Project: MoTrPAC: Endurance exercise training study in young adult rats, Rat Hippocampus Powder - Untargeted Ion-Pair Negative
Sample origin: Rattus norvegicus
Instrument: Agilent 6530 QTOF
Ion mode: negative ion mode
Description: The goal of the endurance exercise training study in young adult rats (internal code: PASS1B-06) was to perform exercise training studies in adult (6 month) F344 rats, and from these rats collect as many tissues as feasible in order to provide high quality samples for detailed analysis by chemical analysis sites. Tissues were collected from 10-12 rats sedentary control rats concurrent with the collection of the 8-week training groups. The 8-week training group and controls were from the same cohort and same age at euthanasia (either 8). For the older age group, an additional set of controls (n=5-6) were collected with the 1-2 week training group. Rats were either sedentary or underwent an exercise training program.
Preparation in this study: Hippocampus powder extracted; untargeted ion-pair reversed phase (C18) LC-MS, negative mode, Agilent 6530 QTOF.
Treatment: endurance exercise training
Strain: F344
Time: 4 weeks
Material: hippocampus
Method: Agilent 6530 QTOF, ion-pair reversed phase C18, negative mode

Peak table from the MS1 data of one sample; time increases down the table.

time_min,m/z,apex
1.45,1040.206,2.7e3
1.45,1181.223,2.4e3
1.45,1056.176,2.0e3
1.45,1139.176,1.8e3
1.45,830.229,1.7e3
1.45,1082.251,1.6e3
1.45,774.139,1.4e3
1.45,873.110,1.4e3
1.45,1197.196,1.2e3
1.45,1062.182,1.0e3
1.45,1096.127,9.7e2
1.46,78.960,4.3e3
1.46,784.088,2.9e3
1.46,888.157,2.2e3
1.46,318.987,1.6e3
1.46,943.074,1.5e3
1.46,910.137,1.3e3
1.46,173.009,1.2e3
1.46,116.072,1.0e3
1.46,168.045,1.0e3
1.46,800.211,1.0e3
1.46,611.143,9.4e2
1.48,951.182,2.6e3
1.48,810.163,2.4e3
1.48,931.118,2.3e3
1.48,971.247,2.0e3
1.48,967.154,1.9e3
1.48,1112.266,1.8e3
1.48,1170.189,1.7e3
1.48,1130.155,1.5e3
1.48,1134.244,1.3e3
1.48,989.136,1.3e3
1.48,1114.183,1.1e3
1.48,689.209,1.1e3
1.48,705.089,1.0e3
1.48,852.212,1.0e3
1.48,1078.159,9.8e2
1.50,627.098,4.2e3
1.50,303.013,3.7e3
1.50,1092.200,3.6e3
1.50,601.021,3.1e3
1.50,1066.124,2.9e3
1.50,947.088,2.5e3
1.50,1108.171,2.4e3
1.50,506.144,2.0e3
1.50,314.029,1.9e3
1.50,806.068,1.8e3
1.50,486.079,1.5e3
1.50,1110.087,1.4e3
1.50,669.145,1.2e3
1.50,1094.119,1.2e3
1.50,1150.213,1.1e3
1.50,993.229,1.0e3
1.50,1126.137,1.0e3
1.50,844.106,9.5e2
1.51,174.041,1.6e3
1.51,1084.092,1.5e3
1.51,969.069,1.5e3
1.51,1126.057,1.1e3
1.51,1025.077,1.0e3
1.51,665.051,9.9e2
1.53,982.993,1.7e3
1.53,1106.076,1.5e3
1.53,826.133,1.4e3
1.53,973.162,1.4e3
1.53,987.039,1.0e3
1.55,1008.108,4.2e3
1.55,1072.137,2.3e3
1.55,282.032,1.3e3
1.55,1042.044,1.1e3
1.56,1169.190,4.3e3
1.56,1127.145,3.2e3
1.56,239.937,2.8e3
1.56,1088.106,2.6e3
1.56,643.069,2.5e3
1.56,563.070,2.3e3
1.56,901.027,1.4e3
1.56,965.058,1.3e3
1.56,779.994,1.0e3
1.56,562.071,9.9e2
1.56,884.060,9.3e2
1.58,1149.127,3.8e3
1.58,925.106,3.0e3
1.58,1024.077,2.9e3
1.58,1046.059,2.7e3
1.58,1165.095,2.4e3
1.58,802.058,1.2e3
1.58,938.980,9.3e2
1.60,726.070,3.9e3
1.60,585.051,3.2e3
1.60,764.023,2.6e3
1.60,742.040,2.5e3
1.60,846.109,1.7e3
1.60,1064.029,1.4e3
1.60,942.992,1.3e3
1.60,781.995,1.0e3
1.61,460.004,2.9e3
1.61,1030.091,2.3e3
1.61,1187.078,2.2e3
1.61,1171.109,2.2e3
1.61,889.070,2.0e3
1.61,790.099,1.7e3
1.61,1068.041,1.7e3
1.61,618.989,1.5e3
1.61,1062.027,1.5e3
1.61,1052.071,1.4e3
1.61,481.987,1.3e3
1.61,1009.106,1.3e3
1.61,955.971,1.2e3
1.61,1104.077,1.0e3
1.63,883.060,3.1e3
1.63,905.041,2.4e3
1.63,1084.011,1.3e3
1.63,911.055,1.1e3
1.63,923.010,1.0e3
1.63,1086.012,9.9e2
1.63,944.996,9.6e2
1.65,748.052,2.4e3
1.65,927.023,1.8e3
1.65,1193.091,1.5e3
1.65,921.011,1.3e3
1.65,1128.062,1.1e3
1.66,383.097,2.7e3
1.66,623.004,2.4e3
1.66,466.014,1.9e3
1.66,786.004,1.5e3
1.66,949.003,1.1e3
1.66,770.034,1.1e3
1.66,1090.020,1.0e3
1.68,607.032,1.9e3
1.68,1150.044,1.1e3
1.68,1123.965,1.0e3
1.68,801.975,9.5e2
1.70,1105.989,1.0e3
1.70,1127.968,1.0e3
1.71,644.986,1.4e3
1.71,401.985,1.2e3
1.71,964.974,1.2e3
1.76,581.967,9.5e2
1.78,243.063,2.0e3
1.78,982.991,1.6e3
1.80,111.020,2.0e3
1.80,319.077,1.9e3
1.81,148.044,2.8e3
1.81,375.134,1.7e3
1.81,564.000,1.4e3
1.81,488.014,1.4e3
1.81,233.022,1.3e3
1.81,491.018,1.3e3
1.81,490.010,1.1e3
1.81,663.975,1.1e3
1.81,477.065,1.1e3
1.81,116.972,1.0e3
1.83,1051.945,1.1e3
1.83,488.010,1.0e3
1.85,230.047,2.5e3
1.85,470.040,1.5e3
1.85,143.992,1.1e3
1.85,319.984,1.1e3
1.86,61.989,1.0e3
1.88,217.004,2.2e3
1.88,141.018,2.2e3
1.88,516.960,9.9e2
1.90,381.010,1.5e3
1.90,676.940,9.9e2
1.91,659.950,9.5e2
1.93,556.972,1.8e3
1.93,621.000,1.1e3
1.95,656.952,1.0e3
1.95,627.012,1.0e3
1.95,560.992,9.5e2
1.96,545.016,1.2e3
1.96,456.995,1.0e3
1.98,496.977,1.7e3
1.98,479.002,1.7e3
2.00,490.964,1.4e3
2.01,397.007,3.6e3
2.01,414.979,1.5e3
2.01,220.009,1.5e3
2.01,250.971,1.3e3
2.01,592.948,1.1e3
2.01,59.014,9.6e2
2.01,430.974,9.3e2
2.03,451.041,1.8e3
2.03,321.020,1.4e3
2.03,640.974,1.3e3
2.03,533.039,1.2e3
2.03,648.981,1.1e3
2.03,375.020,1.1e3
2.03,539.021,1.0e3
2.03,762.977,9.6e2
2.03,714.956,9.4e2
2.05,234.957,2.8e3
2.05,498.979,1.5e3
2.05,539.005,1.4e3
2.05,293.054,1.4e3
2.05,561.011,1.0e3
2.05,636.987,9.7e2
2.06,480.985,1.8e3
2.06,580.979,1.2e3
